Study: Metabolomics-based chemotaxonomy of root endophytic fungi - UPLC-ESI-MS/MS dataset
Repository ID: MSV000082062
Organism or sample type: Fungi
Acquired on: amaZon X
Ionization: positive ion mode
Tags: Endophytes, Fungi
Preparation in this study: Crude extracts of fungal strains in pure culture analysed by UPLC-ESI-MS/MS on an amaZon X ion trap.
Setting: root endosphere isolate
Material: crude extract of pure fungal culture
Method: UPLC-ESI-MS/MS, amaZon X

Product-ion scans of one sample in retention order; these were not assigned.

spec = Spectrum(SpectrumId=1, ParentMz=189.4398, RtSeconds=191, mz=[131.1467,153.1472,157.0531,158.8756,160.0423,163.8968,179.8653], intensity=[100,24,64,62,4,60,43])

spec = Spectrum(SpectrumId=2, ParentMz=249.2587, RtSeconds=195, mz=[189.0299,190.0632,217.0309,221.0934,231.0923,232.0539], intensity=[100,9,17,3,11,2])

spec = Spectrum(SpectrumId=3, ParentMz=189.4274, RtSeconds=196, mz=[144.9490,160.9276,162.0837,168.9487,170.9967,177.0524], intensity=[4,23,28,3,100,40])

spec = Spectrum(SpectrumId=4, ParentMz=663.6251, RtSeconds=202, mz=[399.9273,495.2520,534.9431,535.9821,551.2635,552.2660,570.0565,599.1608,600.0028,607.2853,607.7899,608.3253,609.1984,616.9748,617.7257,629.9394,630.9904,632.0173,633.0475,643.7802,646.0040,646.9456], intensity=[10,11,15,5,60,29,4,4,12,100,5,39,6,4,4,6,24,32,4,6,8,4])

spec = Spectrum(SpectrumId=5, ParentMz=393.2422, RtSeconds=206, mz=[216.0714,217.0589,268.1403,300.0872,301.0799,302.1354,333.0924,343.0770,361.0751,362.0312,375.0815,376.1363,377.0300], intensity=[35,4,2,100,18,2,6,11,27,6,41,9,2])

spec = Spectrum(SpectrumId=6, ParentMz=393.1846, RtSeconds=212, mz=[149.0112,171.0457,215.9989,236.2206,267.0464,268.1534,269.1246,278.9300,291.9447,300.0367,301.0759,316.0337,333.0641,335.0046,343.1681,351.9731,352.3651,361.0737,375.0587,375.9894,376.9804,377.2173], intensity=[8,8,35,8,6,22,7,10,7,100,15,7,11,8,7,7,6,19,40,18,11,6])

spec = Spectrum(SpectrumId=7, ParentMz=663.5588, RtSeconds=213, mz=[399.9162,495.2434,502.9079,530.0959,534.9566,547.9405,551.2372,552.2878,559.8049,604.0825,607.2850,607.6772,608.2714,608.7234,609.3752,617.0543,631.0481,631.9655,633.0572,645.9637,654.8961,655.4091], intensity=[9,6,5,5,11,5,74,27,6,5,100,6,32,6,5,6,37,32,8,14,5,8])

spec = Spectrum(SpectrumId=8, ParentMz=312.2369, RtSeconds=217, mz=[117.1145,145.0562,146.0794,175.0217,176.0383,177.0436,178.0549,188.0321,189.0839], intensity=[5,60,8,6,5,100,11,60,4])

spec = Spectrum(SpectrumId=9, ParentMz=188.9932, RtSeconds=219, mz=[115.0825,117.0173,124.9902,128.8959,136.1138,138.0830,143.1153,145.0916,145.9965,146.9901,148.8660,158.9894,159.9585,161.1469,163.9036,169.8011,181.8031,186.9907], intensity=[3,3,4,4,3,4,13,100,25,4,14,5,8,13,71,5,14,14])

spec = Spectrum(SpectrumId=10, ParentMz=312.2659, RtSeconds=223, mz=[117.0379,141.1449,145.0540,176.0831,177.0432,187.2397,188.0745,201.2257,221.0530,249.9299,255.0529,258.9745,270.0872,275.1083,278.9892,283.0905,284.9453,292.9946,293.3076,294.0414,294.2638,295.1412], intensity=[6,7,60,10,100,8,72,5,9,7,7,12,8,11,24,9,5,5,5,20,6,5])

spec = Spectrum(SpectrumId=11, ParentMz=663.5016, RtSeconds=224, mz=[399.9019,495.2119,502.9307,534.9434,549.9489,551.2182,551.6138,552.2644,553.2725,599.1149,606.2062,607.2949,608.2699,617.9541,630.1320,631.0627,632.1384,633.0118,643.8209,644.1213,645.9807,647.4685], intensity=[6,14,4,13,5,45,7,27,4,6,6,100,48,5,4,26,12,8,9,5,8,4])

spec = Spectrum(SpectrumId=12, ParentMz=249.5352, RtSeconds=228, mz=[189.0323,190.0779,217.0086,217.9162,231.0751,232.0403], intensity=[100,9,14,2,13,3])

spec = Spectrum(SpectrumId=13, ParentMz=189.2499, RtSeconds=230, mz=[113.9514,115.9899,144.0340,145.0882,147.0532,159.0395,171.1911], intensity=[68,70,32,83,100,6,67])

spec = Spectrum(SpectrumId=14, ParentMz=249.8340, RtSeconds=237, mz=[189.0161,190.0457,191.0565,207.0324,216.9978,231.0865,233.0708], intensity=[100,13,2,12,14,9,7])

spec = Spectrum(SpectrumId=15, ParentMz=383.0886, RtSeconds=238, mz=[189.1082,201.2013,207.0127,249.0743,261.9311,291.0130,311.1834,324.9547,329.1556,330.1967,336.0552,340.9931,346.0459,347.1683,348.1357,351.8486,353.9823,360.9711,363.1340,364.0845,365.1417,366.1535], intensity=[5,4,3,4,3,4,6,3,50,11,3,4,4,100,15,3,3,3,12,8,56,8])

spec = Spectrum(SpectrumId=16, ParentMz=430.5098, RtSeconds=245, mz=[169.0689,193.0894,207.1579,219.0477,234.1496,249.1078,267.1468,310.0779,368.3014,383.2111,386.2552,388.0042,389.9499,392.8637,395.0992,396.9070,398.2261,399.2978,411.0136,412.2680,413.2898,415.1780], intensity=[17,18,25,19,63,16,100,19,16,16,19,23,28,16,20,47,69,25,22,55,28,21])

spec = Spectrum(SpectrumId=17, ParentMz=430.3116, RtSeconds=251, mz=[268.0938,299.9962,310.0900,311.6781,334.2728,338.1022,366.0452,367.9312,383.0444,384.0688,385.1551,388.1720,394.9966,396.9538,398.0708,401.0959,403.6779,411.1130,412.1819,413.0708,414.2689,421.7082], intensity=[25,13,23,16,14,18,46,30,16,100,28,12,15,24,12,15,18,60,40,36,21,15])

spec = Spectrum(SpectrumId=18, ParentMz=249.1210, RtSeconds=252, mz=[189.0088,190.0356,217.0145,217.9776,231.0784,232.1305], intensity=[100,10,18,2,12,3])

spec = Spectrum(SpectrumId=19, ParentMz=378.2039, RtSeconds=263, mz=[172.0156,208.0107,217.0724,218.0128,219.1758,233.9526,235.0409,248.0067,278.0249,290.0981,305.0992,322.0497,323.0321,334.0818,335.0818,341.0367,343.0918,350.0720,351.1326,359.1255,360.0600,361.1584], intensity=[11,4,3,4,2,2,6,3,7,3,4,4,3,100,21,3,3,27,6,6,4,7])

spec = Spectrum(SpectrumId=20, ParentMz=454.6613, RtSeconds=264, mz=[234.0142,263.9984,335.0502,392.9809,407.9794,410.1649,410.9993,417.0770,419.1318,422.0905,422.9650,424.0796,425.1320,426.0306,426.9725,428.0942,435.0240,435.2516,436.1411,437.1437,438.0231,444.2038], intensity=[19,27,20,24,20,19,32,23,18,20,18,66,23,25,21,40,36,71,100,65,46,26])

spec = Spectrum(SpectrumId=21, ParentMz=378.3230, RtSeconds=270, mz=[159.0727,219.0467,265.0778,277.1476,279.0723,287.1218,307.1870,313.0428,319.0876,322.0284,323.0623,325.0606,333.0611,334.0758,336.1125,341.0787,343.1682,350.0643,359.1363,359.9926,361.1135,362.1815], intensity=[16,16,13,16,15,18,45,14,13,40,25,29,16,28,21,36,36,78,100,30,88,15])

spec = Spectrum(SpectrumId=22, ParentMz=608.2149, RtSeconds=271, mz=[496.3497,503.1733,519.9728,527.9885,528.9005,529.8035,530.1158,533.9515,544.9343,546.0904,561.8942,562.0929,563.9140,572.9316,574.9192,585.5483,589.0604,589.9570,591.1858,591.9020,592.1914,593.2313], intensity=[5,4,4,9,5,4,4,5,5,6,5,4,4,8,13,4,15,31,100,25,25,4])

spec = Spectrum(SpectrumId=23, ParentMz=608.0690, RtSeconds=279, mz=[312.0745,372.0377,441.1096,443.1058,471.9282,490.9702,545.2784,547.6165,549.9280,562.0762,563.1127,574.7687,577.1313,577.5203,580.9664,585.7600,589.0101,590.0040,591.1526,592.1696,599.3353,600.3857], intensity=[86,23,22,22,21,20,26,20,32,82,40,26,35,37,26,26,97,100,67,43,27,34])

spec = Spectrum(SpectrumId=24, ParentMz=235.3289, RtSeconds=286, mz=[104.1277,111.1125,119.1153,135.0843,147.1780,150.9908,161.1194,165.1109,175.0714,177.1606,187.0902,188.1074,189.0269,189.8991,190.1712,191.0413,192.0235,193.0680,202.8970,206.8445,217.0389,218.0220], intensity=[6,17,7,15,6,11,9,13,21,18,6,6,91,10,7,100,15,9,9,21,75,11])

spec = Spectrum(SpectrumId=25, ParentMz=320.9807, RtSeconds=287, mz=[163.1146,175.1455,181.0983,186.9672,220.0142,237.1600,246.9710,248.9612,257.0729,259.1923,267.1342,268.1076,278.9699,285.1249,287.0804,289.0439,290.0574,291.1057,293.0682,301.1353,302.0992,303.0700], intensity=[9,9,23,7,7,7,13,11,20,19,17,10,9,38,13,18,32,9,15,14,16,100])

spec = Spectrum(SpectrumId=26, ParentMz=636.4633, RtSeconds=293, mz=[367.8978,368.9172,369.9182,447.8797,450.0029,466.8535,467.9236,468.8931,477.9655,478.9652,483.8623,484.8654,505.9291,507.9565,509.0069,513.9766,587.8384,589.8352,591.2335,617.8350,619.2277,619.8477], intensity=[16,9,11,12,9,55,10,24,55,9,9,10,8,100,14,26,11,9,10,57,39,42])

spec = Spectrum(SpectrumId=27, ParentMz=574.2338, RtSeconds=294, mz=[230.9045,322.9002,341.2418,396.8633,397.1180,415.0874,439.1763,444.8294,445.0372,461.0847,474.8094,485.9859,487.0123,529.0075,529.9659,530.9929,531.9868,554.9542,555.8763,556.9576,557.9850,565.5233], intensity=[5,7,5,4,6,8,6,6,14,4,6,47,18,5,100,39,5,15,7,9,6,4])

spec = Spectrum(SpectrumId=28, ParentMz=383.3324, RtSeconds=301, mz=[123.0681,189.1680,221.0892,293.1606,311.1836,312.1291,329.1970,330.1799,347.1537,348.1756,363.2408,364.1725,365.1751,366.1588], intensity=[2,5,2,3,11,3,53,13,100,19,5,6,52,10])

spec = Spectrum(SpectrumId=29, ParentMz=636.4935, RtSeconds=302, mz=[480.9700,482.1510,501.0370,513.1853,519.3282,526.0676,550.0723,571.0616,573.0652,574.0190,590.8853,592.0065,599.2006,600.0915,603.0393,604.2151,616.8931,617.1605,618.1093,619.0786,620.0488,628.4520], intensity=[17,22,23,14,14,18,13,19,21,15,15,36,16,19,17,19,36,34,100,75,43,19])

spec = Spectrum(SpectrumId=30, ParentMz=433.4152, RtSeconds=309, mz=[160.0948,161.0654,169.0830,189.0786,217.1100,218.0655,302.1085,303.0759], intensity=[26,5,2,5,100,14,45,7])

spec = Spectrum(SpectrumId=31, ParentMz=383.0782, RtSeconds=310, mz=[191.0239,193.1407,235.1030,237.0737,281.1482,299.1406,307.1981,309.1290,310.1454,311.1832,327.1519,328.2073,329.1899,335.9560,337.0391,345.1569,346.1003,347.1582,363.1471,364.1812,365.1282,366.1046], intensity=[5,3,4,3,5,2,3,6,3,4,13,4,23,3,3,15,4,32,100,26,27,4])

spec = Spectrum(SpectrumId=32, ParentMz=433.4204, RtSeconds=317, mz=[160.0962,217.0841,218.1287,247.1791,251.1528,265.1607,302.1084,318.1111,319.0876,328.1331,329.0775,357.1848,369.0036,371.1644,375.1680,389.2104,397.0485,413.1419,414.1643,415.1079,416.0940,417.2073], intensity=[34,100,15,9,20,73,53,23,12,21,10,12,22,11,52,25,13,17,17,48,25,34])

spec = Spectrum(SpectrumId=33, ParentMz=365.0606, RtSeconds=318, mz=[147.1342,177.1549,187.1455,189.1132,191.1572,201.1515,203.0404,221.1072,249.1354,287.1728,293.1390,309.2341,311.1733,312.1865,327.1733,328.1811,329.2013,330.1834,345.1601,346.1851,347.1629,348.1727], intensity=[6,3,5,8,2,3,2,4,4,4,5,4,18,3,8,4,57,12,17,4,100,14])

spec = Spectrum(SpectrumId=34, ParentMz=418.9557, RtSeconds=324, mz=[258.1098,261.1617,263.0812,285.0552,307.0346,324.0526,325.0525,353.0242,355.0273,355.9438,362.0673,363.0811,364.0882,365.0226,373.0349,399.0034,399.9883,401.1012,403.1557], intensity=[2,3,3,2,3,7,4,3,10,3,20,100,17,3,7,33,8,3,4])

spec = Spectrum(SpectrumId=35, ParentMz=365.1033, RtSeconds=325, mz=[147.1281,187.1503,189.1321,201.1476,221.1579,249.1032,287.0715,293.1856,311.1903,327.1640,329.1774,330.1714,345.1976,346.1428,347.1735,348.1368], intensity=[2,4,8,3,3,2,2,2,14,4,65,15,10,2,100,19])

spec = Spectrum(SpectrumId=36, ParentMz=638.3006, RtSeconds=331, mz=[478.0245,504.0594,505.0190,507.0470,521.9832,523.0146,540.0428,541.0505,557.9916,559.0085,560.0254,575.9296,585.0057,601.9843,602.9573,619.0600,619.9788,620.9706,621.9933], intensity=[3,5,2,2,3,3,11,5,13,8,3,2,2,20,8,4,100,36,7])

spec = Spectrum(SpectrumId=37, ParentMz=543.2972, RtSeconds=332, mz=[448.0585,463.0712,464.0966,465.1028,481.0468,490.0484,506.9972,508.0233,525.0477,526.0214,526.9705], intensity=[2,35,12,6,5,6,5,3,100,37,7])

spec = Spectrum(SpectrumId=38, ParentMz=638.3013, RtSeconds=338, mz=[478.0139,479.0511,504.0563,505.0410,507.0016,522.0350,523.0087,540.0683,541.0396,558.0449,559.0234,559.9901,576.0900,585.0765,602.0186,602.9850,618.0856,619.0865,620.0092,620.9650,621.9909], intensity=[6,2,7,2,3,5,3,7,3,21,11,4,2,3,24,10,6,5,100,38,8])

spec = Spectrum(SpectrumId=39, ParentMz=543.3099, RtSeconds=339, mz=[448.0729,463.0658,464.0813,465.0803,481.0689,490.1040,499.1330,506.9861,507.1049,508.0524,524.1041,525.0271,526.0015,527.0188], intensity=[5,51,15,4,9,6,2,12,2,6,3,100,32,9])

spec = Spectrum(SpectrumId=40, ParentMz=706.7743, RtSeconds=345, mz=[212.2407,352.3985,381.3349,398.3192,399.2785,400.2645,560.3159,561.3260,562.2784,562.3798,688.0088], intensity=[4,4,5,43,24,11,100,89,20,5,8])

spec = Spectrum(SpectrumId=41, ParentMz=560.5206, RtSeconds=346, mz=[331.1781,380.3163,381.1992,382.1670,398.3055,399.2779,400.2704,413.2720,421.0218,445.0842,448.0062,503.2008,511.7455,523.1155,530.8778,532.0854,532.7688,540.7911,541.1018,541.9103,543.0206,544.1549], intensity=[3,11,7,4,100,14,3,5,5,5,5,4,4,3,11,6,4,7,3,4,13,4])

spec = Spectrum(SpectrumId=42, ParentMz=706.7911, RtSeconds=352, mz=[380.3054,381.3175,385.1091,387.1461,398.3390,399.3187,400.2497,452.1926,460.3047,461.1762,461.6862,464.1154,560.3061,561.3502,562.3529,563.3630,602.3873,672.0443,687.1463,688.4489,690.0545,702.3343], intensity=[6,3,4,3,47,28,3,4,3,5,4,4,100,87,26,5,4,4,8,4,8,4])

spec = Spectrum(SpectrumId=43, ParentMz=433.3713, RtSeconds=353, mz=[160.1002,214.0791,217.0923,302.1230,320.0701,327.1453,328.1956,415.1536,416.1657,417.0122], intensity=[2,4,11,4,5,37,7,100,28,13])

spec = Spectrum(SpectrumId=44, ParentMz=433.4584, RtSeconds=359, mz=[160.0568,214.0408,217.1433,302.1083,320.1116,327.1571,328.2336,387.1154,389.1484,396.1337,403.1351,414.1327,415.1790,416.1342,416.9845], intensity=[3,4,13,3,6,41,3,3,2,4,3,10,100,20,51])

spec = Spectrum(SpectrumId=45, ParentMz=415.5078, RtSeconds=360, mz=[134.1337,160.0840,171.1399,199.1391,217.1002,238.1254,245.1369,247.1467,302.1443,303.1039,304.1241,312.1816,313.0096,330.1586,358.2133,386.1049,387.1846,389.0057,396.0879,397.0890,398.1474,399.1479], intensity=[7,13,7,12,19,16,10,23,100,16,27,43,7,7,8,7,7,17,8,19,14,27])

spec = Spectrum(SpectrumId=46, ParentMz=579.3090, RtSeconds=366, mz=[443.0698,445.0239,471.0736,472.0686,473.0539,487.0267,488.0403,499.0404,515.0146,517.0294,532.9832,533.9574,534.9836,543.0592,561.0206,561.9480], intensity=[4,2,7,4,5,8,2,3,7,7,100,25,5,2,13,3])

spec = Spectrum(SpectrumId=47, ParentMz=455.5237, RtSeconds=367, mz=[263.1011,281.0804,283.1797,299.1152,313.0547,315.2132,321.1595,323.0981,331.1699,343.1088,349.1860,369.2231,403.2438,407.2294,409.1557,418.1490,419.2087,421.2224,436.1872,437.2178,438.2047,439.2162], intensity=[15,18,27,11,12,11,12,12,16,9,18,13,16,12,16,13,42,34,35,100,22,50])

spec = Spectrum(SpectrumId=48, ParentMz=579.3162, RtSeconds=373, mz=[445.0783,471.0369,472.0606,473.1446,474.1222,486.9942,488.0327,499.0471,505.0338,515.0110,516.0701,517.0366,518.0253,532.9901,533.9913,535.0190,552.0227,552.9049,560.0907,560.9539,561.9947,562.9219], intensity=[4,13,7,8,3,7,3,10,3,7,3,17,5,100,32,8,4,14,5,14,8,3])

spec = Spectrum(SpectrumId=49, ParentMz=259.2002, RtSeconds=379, mz=[157.1159,161.1138,187.0233,191.1471,192.0203,212.9327,214.9304,215.1107,230.9598,234.8947,241.1237,243.9035,244.0541], intensity=[46,9,52,28,18,38,28,26,28,9,100,25,18])

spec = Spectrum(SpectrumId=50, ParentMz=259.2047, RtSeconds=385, mz=[121.0514,128.1377,133.1154,143.0805,159.2093,185.1758,186.9901,191.0465,191.8337,199.1462,201.1472,202.0219,212.9829,217.0406,224.1158,229.0216,230.9903,231.2159,239.0146,240.9749,242.1114,244.0220], intensity=[10,8,17,47,26,13,16,65,12,27,11,15,68,99,22,29,18,17,49,100,5,9])

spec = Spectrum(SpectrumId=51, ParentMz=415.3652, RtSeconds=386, mz=[199.0710,217.0418,238.0890,302.0937,303.0792,304.1496,312.1301,313.1229,330.1810,331.1666,397.2032], intensity=[3,3,6,100,18,3,20,4,3,2,3])

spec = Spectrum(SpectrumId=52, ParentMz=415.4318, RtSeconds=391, mz=[171.1454,199.1296,217.0685,238.1663,302.1331,303.1237,312.1304,313.1540,330.1479,331.1801,358.1462,397.1898], intensity=[3,10,6,10,100,16,55,11,8,2,5,2])

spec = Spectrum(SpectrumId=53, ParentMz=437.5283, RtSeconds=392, mz=[211.0907,380.1387,393.1658,401.1574,402.1398,403.1768,409.1981,410.1347,419.1264,420.1767], intensity=[5,8,3,100,24,4,11,2,13,3])

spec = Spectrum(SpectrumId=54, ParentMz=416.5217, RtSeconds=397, mz=[134.1255,199.1066,217.0845,219.0961,238.1612,302.1085,303.1365,304.1156,305.1289,312.1229,314.1666,330.1729,360.1990], intensity=[7,4,3,11,6,30,5,100,21,10,3,3,5])

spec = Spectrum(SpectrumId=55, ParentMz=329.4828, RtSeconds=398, mz=[105.1408,119.1590,133.1415,141.0659,147.1081,185.1068,187.1676,189.1444,201.1264,221.1164,235.1735,247.0922,251.1778,265.1301,269.1044,273.0941,275.1142,287.1490,293.1508,294.1653,311.1425,312.1238], intensity=[7,7,9,8,16,8,18,8,8,10,8,9,15,13,9,12,10,12,49,16,100,15])

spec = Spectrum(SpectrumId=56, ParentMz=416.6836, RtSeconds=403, mz=[134.1586,171.1981,199.1329,217.1085,219.1139,238.1577,256.1686,302.1494,303.1321,304.1396,305.1322,312.1439,313.1232,314.1526,329.1308,330.1300,358.1479,360.1817,389.2570], intensity=[6,2,6,3,12,5,3,48,9,100,18,28,4,2,2,5,4,3,2])

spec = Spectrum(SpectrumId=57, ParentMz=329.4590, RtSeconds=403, mz=[119.1522,145.1516,147.1770,159.1385,187.1950,189.1719,221.1039,237.1285,247.1269,251.1691,253.1497,255.1351,265.1985,269.1454,273.1279,275.1340,283.2170,287.1632,293.1541,294.1681,311.1879,312.1727], intensity=[5,8,12,5,17,17,6,8,9,10,5,12,6,5,20,6,5,5,37,11,100,18])

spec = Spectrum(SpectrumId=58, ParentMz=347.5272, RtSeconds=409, mz=[185.0925,203.0934,221.1093,251.1658,293.1665,295.2123,311.1986,313.2455,329.1940,330.1658,331.2024], intensity=[2,4,11,6,4,2,12,2,100,22,3])

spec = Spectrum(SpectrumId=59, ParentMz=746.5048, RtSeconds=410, mz=[329.1294,369.1808,370.1019,382.0913,383.1206,385.1136,387.2086,399.1629,400.1146,401.1777,435.0601,540.0734,688.1813,700.9604,708.2841,710.1131,727.0389,727.3569,728.0151,728.2580,729.1134,730.0534], intensity=[14,63,15,24,57,100,22,51,30,60,13,56,14,12,11,11,27,11,55,26,52,11])

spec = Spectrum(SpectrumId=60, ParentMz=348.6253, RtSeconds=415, mz=[123.0860,185.1564,203.1173,205.1549,207.1966,209.1714,211.1744,213.1114,215.1499,221.1130,222.0713,231.1644,233.1387,251.1395,265.1320,295.1417,311.1645,313.1982,329.1588,330.1651,331.1941,332.1998], intensity=[5,15,20,5,6,7,5,8,8,68,9,5,7,27,7,12,13,23,100,21,44,5])
